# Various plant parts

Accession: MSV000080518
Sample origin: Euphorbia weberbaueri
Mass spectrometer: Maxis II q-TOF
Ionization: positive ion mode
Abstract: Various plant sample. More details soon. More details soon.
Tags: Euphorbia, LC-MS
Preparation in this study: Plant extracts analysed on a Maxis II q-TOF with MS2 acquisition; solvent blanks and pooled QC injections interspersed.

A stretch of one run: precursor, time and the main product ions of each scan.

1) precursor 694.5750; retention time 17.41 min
109.105  655
135.117  289
149.132  434
189.162  487
191.178  569
203.182  442
206.193  280
337.271  999
338.280  551
395.363  852
396.359  362
397.378  547
407.376  569
409.392  461
423.392  604
425.378  655
692.572  764
694.576  970

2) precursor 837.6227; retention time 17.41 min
318.171  37
346.164  400
347.168  78
364.175  999
365.178  208
366.178  27
406.186  49
424.194  20
476.298  379
477.301  110
536.318  66
588.423  66
589.428  24
648.444  113
649.449  45
760.567  54
761.578  33
837.615  123

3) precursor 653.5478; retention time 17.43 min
190.123  53
192.138  94
207.066  91
225.076  792
236.128  38
243.087  278
262.107  144
264.123  999
265.126  172
280.117  171
281.120  39
282.134  603
283.136  96
337.200  85
355.210  228
392.241  36
394.257  134
467.335  141

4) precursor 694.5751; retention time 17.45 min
109.101  714
121.100  365
135.115  398
147.114  367
191.178  464
217.196  390
231.209  449
263.242  370
337.277  834
338.279  714
395.347  648
397.388  500
398.389  426
407.361  388
409.378  663
423.395  999
424.401  492
692.579  528

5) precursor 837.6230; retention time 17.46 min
300.158  30
318.171  34
346.164  548
347.167  114
364.175  999
365.177  221
406.185  69
424.196  44
476.299  468
477.300  122
536.319  122
537.322  40
588.422  82
648.443  176
649.450  75
760.567  85
761.581  59
837.620  175

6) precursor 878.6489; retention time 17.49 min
88.074  16
113.133  8
219.173  9
237.075  15
244.296  8
342.250  8
409.200  12
434.205  13
451.444  10
547.322  8
607.431  10
648.832  8
649.502  8
769.694  12
770.684  13
771.689  13
876.666  8
878.642  999

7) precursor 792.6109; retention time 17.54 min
70.004  11
88.077  58
102.089  28
121.101  20
140.139  12
155.109  15
163.147  15
177.112  16
189.161  16
191.175  15
203.183  14
205.199  13
299.232  16
409.383  102
426.382  12
639.497  11
745.586  24
792.606  999

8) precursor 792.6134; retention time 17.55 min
95.083  6
102.092  16
103.096  5
149.131  8
161.130  8
191.179  24
193.121  6
215.110  6
217.194  19
255.209  5
407.163  9
407.189  6
409.384  37
409.430  8
410.389  16
672.324  5
745.578  6
792.606  999

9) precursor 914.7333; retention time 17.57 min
81.035  24
88.083  25
95.086  17
179.187  17
278.190  15
278.250  26
279.234  21
438.426  16
716.653  235
717.650  61
718.662  19
726.532  15
734.661  999
734.766  47
735.662  578
736.661  141
896.712  106
897.715  78

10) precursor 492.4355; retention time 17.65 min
107.048  186
149.059  560
150.064  57
163.111  69
167.070  493
168.073  40
171.014  24
205.125  47
223.124  32
419.350  387
420.352  79
457.384  70
474.408  26
475.399  999
475.466  48
476.403  345
477.400  98
492.431  42

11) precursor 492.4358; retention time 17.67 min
107.048  181
149.059  531
150.065  44
163.112  61
167.070  506
168.072  48
205.119  46
223.119  35
419.350  452
420.353  130
457.387  80
458.394  28
474.413  25
475.400  999
475.463  38
476.400  403
477.398  106
492.431  31

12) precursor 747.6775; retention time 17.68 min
88.075  21
135.116  19
203.180  20
217.196  28
274.148  19
274.155  25
302.139  31
313.180  22
320.148  999
338.157  126
357.177  23
375.184  27
423.397  24
432.272  57
447.454  114
450.282  100
562.407  157
562.482  21

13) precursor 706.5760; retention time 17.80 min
81.070  40
95.086  43
109.100  54
121.101  25
123.117  59
137.133  35
149.132  26
177.163  69
179.179  39
205.195  43
229.195  97
231.210  139
232.213  24
285.257  26
409.382  999
410.384  317
411.385  35
706.566  69

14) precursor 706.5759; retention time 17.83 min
81.070  31
95.085  40
109.101  53
123.117  53
137.132  33
149.133  27
177.165  68
179.179  44
191.180  29
205.195  37
229.195  87
231.211  150
232.214  27
259.241  23
285.257  25
409.382  999
410.385  306
411.388  43

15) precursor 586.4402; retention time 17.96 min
137.133  18
191.182  25
219.176  20
237.182  14
265.180  96
266.182  22
283.189  137
284.191  41
285.202  13
395.312  27
396.315  12
474.310  256
475.312  65
476.319  17
530.374  578
531.375  208
532.375  32
586.436  999

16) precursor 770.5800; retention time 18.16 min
263.090  92
265.069  90
267.089  98
283.079  164
307.079  368
325.089  330
339.144  171
341.157  95
381.152  999
382.157  230
437.215  819
438.220  214
455.226  118
511.285  320
567.346  280
568.357  109
623.413  199
679.470  100

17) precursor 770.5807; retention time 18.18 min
263.093  98
267.085  125
283.081  140
285.096  201
307.080  366
325.091  289
339.142  178
341.158  190
381.153  999
382.156  221
437.215  838
438.217  226
455.225  140
511.287  293
567.348  335
568.350  111
623.413  165
679.470  102

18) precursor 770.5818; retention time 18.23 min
265.071  170
267.085  285
283.082  138
285.095  584
307.080  309
325.092  337
339.144  130
341.157  453
381.153  999
382.154  188
437.217  627
453.283  225
455.226  164
511.287  226
567.351  371
583.416  245
623.410  171
679.474  133

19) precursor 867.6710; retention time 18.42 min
323.111  719
362.158  616
379.173  322
380.170  760
381.171  199
397.184  332
436.232  999
437.235  234
492.295  225
509.308  621
548.355  179
566.367  183
621.429  158
678.491  396
681.456  125
790.612  123
793.573  135
867.663  165

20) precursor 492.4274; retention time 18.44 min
137.007  13
171.016  28
207.103  19
223.118  40
239.113  26
391.303  12
457.385  63
458.390  32
473.399  29
474.412  45
475.302  13
475.397  999
476.400  351
477.399  129
478.404  14
490.411  11
490.473  14
492.425  22

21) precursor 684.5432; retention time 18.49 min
149.060  101
221.045  213
239.056  999
240.058  129
241.070  353
257.066  539
295.117  176
297.134  176
313.127  545
314.132  89
315.142  202
351.179  87
369.189  179
425.252  428
426.254  105
427.267  109
481.315  104
537.375  161

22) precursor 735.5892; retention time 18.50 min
257.226  165
279.131  51
327.230  30
329.246  58
363.263  35
391.258  392
392.263  71
409.269  144
410.270  30
521.392  999
522.396  365
523.402  58
577.451  27
605.450  195
606.450  73
623.456  46
651.540  32
735.584  342

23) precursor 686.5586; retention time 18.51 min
169.050  129
195.066  82
197.081  91
221.044  145
223.060  86
239.056  426
241.071  999
242.074  116
257.066  152
295.117  83
297.133  531
298.136  82
313.127  277
315.143  621
316.146  103
425.252  221
427.268  335
428.271  86

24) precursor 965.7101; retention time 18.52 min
400.173  93
418.185  999
419.189  201
436.197  124
474.248  313
475.252  103
492.257  528
493.261  151
530.308  46
548.320  51
604.382  511
605.389  146
716.504  97
717.511  50
776.529  68
777.530  37
888.656  56
965.701  110

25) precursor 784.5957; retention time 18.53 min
207.102  49
235.096  107
279.086  625
280.089  94
297.097  655
298.100  92
336.144  79
353.159  999
354.162  206
409.220  189
410.220  79
465.282  199
466.286  53
521.344  58
525.301  48
595.419  317
596.422  103
707.543  49

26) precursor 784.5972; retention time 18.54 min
207.102  50
235.097  104
279.087  553
280.090  89
297.097  608
298.100  93
336.144  79
353.159  999
354.162  206
409.221  178
410.222  68
465.282  190
466.286  68
521.344  66
595.419  383
596.421  143
651.481  56
707.542  63

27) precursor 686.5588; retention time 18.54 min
169.050  114
195.065  68
197.081  88
221.045  82
223.060  90
239.055  159
241.071  999
242.074  110
259.080  100
297.133  411
298.135  60
313.128  124
315.144  444
316.146  78
425.252  77
427.268  249
428.271  60
539.390  61

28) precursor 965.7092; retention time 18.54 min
400.175  89
418.185  999
419.186  224
436.195  123
474.247  390
475.251  88
492.258  504
493.259  146
530.309  46
534.270  44
548.319  68
604.382  414
605.383  154
716.507  85
717.509  58
776.527  84
777.539  46
965.705  134

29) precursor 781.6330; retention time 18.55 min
207.102  59
235.098  79
279.086  528
290.139  59
297.097  646
336.144  554
337.147  89
353.159  999
354.157  68
392.206  221
409.221  153
410.215  153
465.284  152
483.295  54
521.342  68
522.340  145
595.418  330
707.541  55

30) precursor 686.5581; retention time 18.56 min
169.050  96
195.066  65
197.081  85
221.044  76
223.060  76
239.055  91
241.072  999
242.075  130
259.082  203
297.133  250
313.128  66
315.144  339
316.147  53
371.205  125
425.252  61
427.268  212
483.330  84
539.392  62
